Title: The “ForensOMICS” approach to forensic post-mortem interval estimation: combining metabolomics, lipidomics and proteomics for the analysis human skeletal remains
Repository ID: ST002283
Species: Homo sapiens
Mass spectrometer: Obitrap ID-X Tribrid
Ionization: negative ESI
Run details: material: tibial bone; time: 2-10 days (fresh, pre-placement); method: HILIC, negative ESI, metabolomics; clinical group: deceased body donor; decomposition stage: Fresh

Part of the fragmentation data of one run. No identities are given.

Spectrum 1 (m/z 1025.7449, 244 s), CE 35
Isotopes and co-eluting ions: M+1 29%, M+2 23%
101.013 : 20 / 108.114 : 29 / 115.011 : 22 / 216.956 : 33 / 281.247 : 100 / 454.037 : 39
508.878 : 41

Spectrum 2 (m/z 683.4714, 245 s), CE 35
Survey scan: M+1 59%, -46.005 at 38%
146.829 : 9 / 158.974 : 16 / 186.074 : 9 / 248.931 : 10 / 255.231 : 16 / 325.239 : 9
471.359 : 9 / 505.318 : 100 / 637.413 : 28 / 637.468 : 11

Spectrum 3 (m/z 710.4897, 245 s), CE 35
196.775 : 38 / 281.249 : 100 / 439.951 : 40 / 604.688 : 36

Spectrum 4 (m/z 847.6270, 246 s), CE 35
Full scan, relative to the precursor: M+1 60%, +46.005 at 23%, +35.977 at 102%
110.949 : 4 / 114.011 : 6 / 114.147 : 5 / 171.119 : 7 / 194.832 : 7 / 281.247 : 21
288.832 : 8 / 409.747 : 8 / 458.781 : 8 / 847.625 : 100

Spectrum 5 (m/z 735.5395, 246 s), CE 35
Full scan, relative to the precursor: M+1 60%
135.895 : 19 / 173.080 : 24 / 267.193 : 24 / 283.261 : 28 / 316.248 : 24 / 358.127 : 24
417.722 : 28 / 491.699 : 27 / 512.552 : 26 / 735.539 : 100

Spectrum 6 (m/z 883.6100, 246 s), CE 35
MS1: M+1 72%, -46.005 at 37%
95.094 : 38 / 95.984 : 52 / 114.922 : 58 / 114.977 : 52 / 140.179 : 71 / 171.102 : 85
188.909 : 82 / 190.941 : 85 / 305.262 : 86 / 629.838 : 100

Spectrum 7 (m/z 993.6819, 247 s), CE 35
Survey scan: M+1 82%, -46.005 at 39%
112.985 : 73 / 135.037 : 81 / 160.140 : 69 / 179.016 : 77 / 268.310 : 78 / 332.304 : 100
396.902 : 86 / 557.539 : 83 / 662.083 : 94 / 681.674 : 94

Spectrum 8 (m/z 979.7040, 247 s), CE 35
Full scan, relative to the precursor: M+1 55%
100.933 : 85 / 107.866 : 58 / 111.075 : 48 / 157.110 : 67 / 185.965 : 79 / 255.231 : 100
484.567 : 96 / 534.190 : 81 / 598.847 : 81 / 812.505 : 100

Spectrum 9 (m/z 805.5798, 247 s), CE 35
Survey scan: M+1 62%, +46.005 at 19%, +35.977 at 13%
111.081 : 31 / 158.975 : 13 / 173.081 : 16 / 229.106 : 13 / 281.247 : 29 / 293.211 : 30
511.364 : 24 / 523.325 : 22 / 627.518 : 100 / 759.615 : 31

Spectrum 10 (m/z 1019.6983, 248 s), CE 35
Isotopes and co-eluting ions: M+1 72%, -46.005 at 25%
120.132 : 64 / 121.042 : 49 / 228.272 : 67 / 247.096 : 70 / 293.211 : 100 / 528.469 : 82
635.690 : 72 / 721.969 : 92 / 795.630 : 89 / 959.129 : 95

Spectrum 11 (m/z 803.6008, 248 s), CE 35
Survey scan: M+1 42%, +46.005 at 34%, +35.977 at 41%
125.097 : 28 / 187.097 : 17 / 261.133 : 26 / 279.231 : 19 / 297.242 : 29 / 384.050 : 20
485.877 : 14 / 523.364 : 21 / 541.371 : 24 / 803.598 : 100

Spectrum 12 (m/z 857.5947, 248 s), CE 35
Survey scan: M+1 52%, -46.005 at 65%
113.097 : 44 / 130.908 : 48 / 192.998 : 59 / 224.743 : 61 / 238.215 : 69 / 505.322 : 76
596.190 : 72 / 727.852 : 81 / 815.763 : 100 / 851.030 : 65

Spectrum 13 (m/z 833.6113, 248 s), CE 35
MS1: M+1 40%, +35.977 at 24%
136.872 : 6 / 153.062 : 7 / 255.232 : 18 / 256.251 : 12 / 295.226 : 11 / 466.716 : 10
531.826 : 10 / 540.456 : 10 / 580.820 : 9 / 833.612 : 100

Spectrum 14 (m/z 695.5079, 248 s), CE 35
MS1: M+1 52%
93.075 : 39 / 171.059 : 43 / 178.897 : 39 / 281.247 : 100 / 304.224 : 48 / 367.692 : 38
418.695 : 38 / 488.395 : 44 / 547.652 : 41

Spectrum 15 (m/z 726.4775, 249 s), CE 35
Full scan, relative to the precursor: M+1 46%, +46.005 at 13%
94.945 : 24 / 112.986 : 100 / 188.150 : 26 / 217.884 : 24 / 279.214 : 25 / 360.141 : 24
376.167 : 27 / 405.359 : 26

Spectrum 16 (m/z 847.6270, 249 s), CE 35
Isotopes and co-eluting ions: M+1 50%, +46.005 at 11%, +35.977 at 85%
224.767 : 8 / 269.263 : 9 / 281.248 : 14 / 295.227 : 11 / 442.034 : 9 / 528.561 : 8
737.904 : 8 / 745.124 : 9 / 814.518 : 10 / 847.626 : 100

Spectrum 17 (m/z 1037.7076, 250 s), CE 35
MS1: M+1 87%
163.106 : 42 / 207.124 : 45 / 210.815 : 50 / 261.889 : 49 / 272.081 : 58 / 281.247 : 100
286.105 : 56 / 322.174 : 51 / 420.742 : 63 / 591.957 : 59

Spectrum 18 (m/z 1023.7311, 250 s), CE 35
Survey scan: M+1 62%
158.997 : 49 / 185.045 : 50 / 206.809 : 46 / 281.247 : 100 / 281.823 : 50 / 296.322 : 76
467.087 : 59 / 511.964 : 61 / 573.231 : 63 / 574.043 : 60

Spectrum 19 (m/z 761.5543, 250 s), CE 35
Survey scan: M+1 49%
106.972 : 12 / 115.930 : 10 / 122.888 : 15 / 130.980 : 13 / 143.881 : 14 / 163.907 : 15
314.863 : 18 / 539.298 : 18 / 569.520 : 17 / 761.555 : 100

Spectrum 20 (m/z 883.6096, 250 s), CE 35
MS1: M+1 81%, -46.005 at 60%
147.294 : 18 / 147.302 : 21 / 147.311 : 55 / 147.321 : 25 / 147.330 : 22 / 147.348 : 13
161.092 : 13 / 173.405 : 100 / 219.483 : 14 / 608.588 : 14

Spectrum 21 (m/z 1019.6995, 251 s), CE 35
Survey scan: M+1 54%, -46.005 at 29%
201.079 : 41 / 248.766 : 44 / 281.246 : 42 / 293.211 : 100 / 295.226 : 42 / 399.899 : 43
651.682 : 38 / 681.376 : 40 / 798.698 : 39 / 962.942 : 40

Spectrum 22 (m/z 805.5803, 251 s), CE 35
111.081 : 38 / 165.040 : 95 / 173.081 : 20 / 223.027 : 100 / 225.024 : 30 / 239.058 : 33
281.247 : 46 / 293.211 : 31 / 627.519 : 100 / 759.615 : 39

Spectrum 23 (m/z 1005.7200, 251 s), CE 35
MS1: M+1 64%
213.943 : 79 / 235.026 : 76 / 281.248 : 100 / 288.117 : 74 / 336.719 : 70 / 398.443 : 78
624.956 : 89 / 834.612 : 77 / 858.594 : 87 / 983.492 : 90

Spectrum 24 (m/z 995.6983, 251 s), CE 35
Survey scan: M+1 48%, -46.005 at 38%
128.869 : 44 / 213.037 : 72 / 255.231 : 100 / 335.099 : 74 / 418.948 : 60 / 454.887 : 66
456.688 : 62 / 534.961 : 66 / 616.218 : 68

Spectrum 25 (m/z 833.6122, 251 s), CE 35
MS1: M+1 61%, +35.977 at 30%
100.933 : 6 / 185.086 : 8 / 198.029 : 6 / 208.056 : 8 / 225.111 : 7 / 255.232 : 8
295.226 : 10 / 478.167 : 7 / 484.948 : 7 / 833.611 : 100

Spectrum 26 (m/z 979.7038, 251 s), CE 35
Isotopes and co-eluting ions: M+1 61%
270.863 : 67 / 404.446 : 61 / 440.363 : 71 / 515.500 : 67 / 666.168 : 71 / 726.944 : 62
904.750 : 64 / 921.155 : 69 / 941.710 : 85 / 979.698 : 100

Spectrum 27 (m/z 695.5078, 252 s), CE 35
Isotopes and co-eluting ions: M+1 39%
88.991 : 77 / 281.247 : 100 / 403.747 : 62 / 552.721 : 59

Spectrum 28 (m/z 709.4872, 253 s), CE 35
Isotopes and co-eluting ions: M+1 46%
219.957 : 47 / 281.248 : 100 / 451.352 : 58 / 527.020 : 54

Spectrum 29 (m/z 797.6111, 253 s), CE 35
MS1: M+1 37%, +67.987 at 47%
100.933 : 8 / 125.096 : 24 / 187.096 : 7 / 255.232 : 26 / 261.133 : 9 / 315.253 : 16
389.987 : 7 / 499.361 : 7 / 559.382 : 7 / 797.611 : 100

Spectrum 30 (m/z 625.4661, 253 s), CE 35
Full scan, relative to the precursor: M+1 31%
85.087 : 19 / 125.097 : 100 / 143.107 : 21 / 221.154 : 21 / 236.105 : 23 / 255.232 : 24
293.174 : 31 / 315.062 : 25 / 447.156 : 24 / 579.259 : 25
